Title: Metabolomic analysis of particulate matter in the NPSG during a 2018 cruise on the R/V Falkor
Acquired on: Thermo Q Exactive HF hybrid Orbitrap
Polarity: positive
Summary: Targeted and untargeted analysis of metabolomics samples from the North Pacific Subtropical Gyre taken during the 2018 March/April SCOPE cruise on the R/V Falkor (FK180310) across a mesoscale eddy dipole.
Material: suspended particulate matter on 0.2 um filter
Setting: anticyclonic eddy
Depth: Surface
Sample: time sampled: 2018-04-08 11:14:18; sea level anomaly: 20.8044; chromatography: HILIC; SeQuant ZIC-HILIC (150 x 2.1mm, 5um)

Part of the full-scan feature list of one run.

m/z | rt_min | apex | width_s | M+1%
410.238 | 12.18 | 5.2e4 | 6 | -
259.154 | 12.18 | 4.7e4 | 7 | -
267.977 | 12.20 | 7.6e4 | 129 | -
306.155 | 12.20 | 6.8e4 | 195 | -
334.222 | 12.20 | 6.7e4 | 193 | -
236.953 | 12.20 | 5.7e4 | 14 | -
366.212 | 12.20 | 5.4e4 | 48 | -
313.164 | 12.20 | 5.1e4 | 27 | -
184.097 | 12.20 | 4.8e4 | 5 | -
185.154 | 12.21 | 5.4e4 | 51 | -
113.096 | 12.21 | 5.2e4 | 56 | -
124.004 | 12.23 | 3.5e5 | 5 | -
94.547 | 12.23 | 3.0e5 | 27 | -
123.007 | 12.23 | 2.9e5 | 5 | -
96.958 | 12.23 | 2.0e5 | 5 | -
102.067 | 12.23 | 8.1e4 | 4 | -
222.024 | 12.23 | 6.1e4 | 8 | -
226.144 | 12.23 | 5.0e4 | 26 | -
117.103 | 12.23 | 4.8e4 | 14 | -
240.123 | 12.23 | 4.7e4 | 14 | -
140.015 | 12.23 | 4.4e4 | 9 | -
96.089 | 12.23 | 4.4e4 | 5 | -
278.212 | 12.24 | 5.5e4 | 24 | -
247.166 | 12.24 | 4.5e4 | 12 | -
233.915 | 12.27 | 1.5e5 | 334 | -
183.036 | 12.27 | 7.2e4 | 63 | -
227.212 | 12.27 | 5.9e4 | 28 | -
183.078 | 12.27 | 5.6e4 | 24 | -
142.123 | 12.27 | 4.9e4 | 25 | -
184.181 | 12.27 | 4.5e4 | 20 | -
106.038 | 12.27 | 4.4e4 | 14 | -
207.138 | 12.29 | 5.4e4 | 28 | -
238.035 | 12.30 | 4.2e4 | 10 | -
118.035 | 12.33 | 9.3e4 | 198 | -
313.143 | 12.33 | 6.1e4 | 111 | -
283.283 | 12.33 | 5.5e4 | 53 | -
231.123 | 12.33 | 5.0e4 | 37 | -
167.143 | 12.33 | 4.9e4 | 53 | -
232.118 | 12.33 | 4.3e4 | 6 | -
91.030 | 12.35 | 4.3e4 | 8 | -
